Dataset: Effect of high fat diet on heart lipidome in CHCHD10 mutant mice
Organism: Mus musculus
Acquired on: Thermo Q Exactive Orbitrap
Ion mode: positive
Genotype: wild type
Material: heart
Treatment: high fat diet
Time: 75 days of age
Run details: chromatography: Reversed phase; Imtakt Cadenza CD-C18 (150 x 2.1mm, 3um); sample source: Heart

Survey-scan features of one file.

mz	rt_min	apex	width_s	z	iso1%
881.7573	25.08	1.6e6	17	1	53
895.8071	25.08	1.4e6	14	1	66
962.8187	25.08	1.1e6	8	-	-
855.7400	25.08	6.5e5	16	1	62
796.6308	25.08	6.1e5	24	-	-
1060.9247	25.08	5.5e5	19	1	77
831.8011	25.08	5.1e5	13	-	-
1041.9025	25.08	4.9e5	11	-	-
975.8277	25.08	4.8e5	12	-	-
865.7615	25.08	4.6e5	10	1	64
870.7527	25.08	4.6e5	11	1	55
920.7692	25.08	4.0e5	13	-	-
931.7722	25.08	3.9e5	8	-	-
639.5712	25.08	3.3e5	13	-	-
866.8157	25.10	3.1e6	11	1	51
1020.8918	25.10	7.1e5	8	-	-
1090.9148	25.10	6.7e5	7	1	69
988.8339	25.10	6.6e5	7	-	-
788.6151	25.10	6.1e5	28	-	-
804.7797	25.10	5.5e5	8	1	48
835.6041	25.10	4.0e5	30	-	-
836.6142	25.10	3.8e5	25	-	-
929.7572	25.10	3.8e5	7	-	-
977.7891	25.10	3.3e5	12	-	-
778.7641	25.10	3.3e5	10	-	-
589.5550	25.12	3.7e6	10	1	45
718.6491	25.12	5.6e5	8	1	48
867.7767	25.14	3.5e6	10	1	54
893.7921	25.14	1.9e6	10	1	56
845.7947	25.14	1.5e6	8	1	53
819.7775	25.14	1.1e6	8	1	55
391.2843	25.14	8.0e5	154	1	24
972.9319	25.14	4.9e5	7	1	57
563.5394	25.16	5.9e6	10	1	40
841.7609	25.16	2.2e6	7	1	56
871.8094	25.16	9.0e5	10	1	58
946.9166	25.16	7.7e5	8	1	81
926.8540	25.16	4.8e5	13	-	-
1054.9719	25.16	3.8e5	11	1	75
963.8324	25.18	4.0e6	11	-	-
1016.9564	25.18	3.5e6	10	1	70
537.5235	25.18	2.8e6	8	1	34
810.7901	25.18	2.7e6	7	1	68
1016.8989	25.18	2.7e6	10	1	93
1002.9405	25.18	2.0e6	12	1	80
591.5711	25.18	1.6e6	13	1	39
989.8475	25.18	1.5e6	12	-	-
1042.9722	25.18	1.5e6	12	1	88
996.8893	25.18	1.3e6	20	1	67
1028.9562	25.18	1.0e6	13	1	76
979.8058	25.18	8.3e5	10	1	43
920.8994	25.18	6.5e5	7	1	76
996.8412	25.18	5.6e5	11	-	-
995.8382	25.18	5.4e5	12	-	-
1068.9856	25.18	4.8e5	12	1	74
561.5240	25.18	3.8e5	5	-	-
953.7916	25.20	1.6e6	8	1	60
565.5550	25.20	1.5e6	25	-	-
633.5811	25.20	9.9e5	10	1	57
1022.7965	25.20	5.9e5	11	1	84
815.7461	25.20	4.7e5	8	1	56
663.9490	25.20	4.5e5	145	-	-
990.9402	25.22	3.0e6	10	1	70
605.5501	25.22	2.6e6	8	1	42
976.9247	25.22	2.6e6	10	1	63
607.5658	25.22	1.3e6	8	1	53
1022.9048	25.22	6.7e5	17	1	86
818.7954	25.22	6.7e5	10	-	-
948.8448	25.22	3.8e5	13	-	-
618.5134	25.22	3.6e5	135	-	-
969.8233	25.24	1.4e6	11	1	74
927.7763	25.24	1.4e6	10	1	64
949.8975	25.24	1.2e6	10	1	78
1043.9177	25.24	5.5e5	19	-	-
964.9218	25.26	1.2e6	7	1	58
944.8110	25.26	1.1e6	10	-	-
579.5346	25.26	8.5e5	13	1	57
996.7813	25.26	7.6e5	10	1	64
782.5688	25.26	4.9e5	16	-	-
787.6039	25.26	4.0e5	19	-	-
1048.9643	25.26	3.5e5	13	1	60
789.6186	25.26	3.3e5	33	-	-
1036.9231	25.28	2.9e6	12	1	64
885.7868	25.28	2.6e6	8	1	51
1062.9359	25.28	5.4e5	19	-	-
1183.0560	25.28	4.7e5	11	1	77
876.8348	25.28	4.1e5	8	-	-
901.7621	25.28	3.9e5	7	-	-
510.5611	25.28	3.6e5	5	-	-
1010.9078	25.30	5.1e6	19	1	73
1127.0609	25.30	2.3e6	8	1	86
919.8081	25.30	1.5e6	10	1	59
998.9089	25.30	1.4e6	11	1	69
664.4573	25.30	7.7e5	143	-	-
897.8220	25.30	5.9e5	22	1	82
850.8217	25.30	5.2e5	10	1	49
660.9532	25.30	4.2e5	125	-	-
1157.0396	25.30	4.0e5	13	-	-
949.8553	25.32	6.5e5	11	1	95
737.0582	25.32	6.4e5	144	-	-
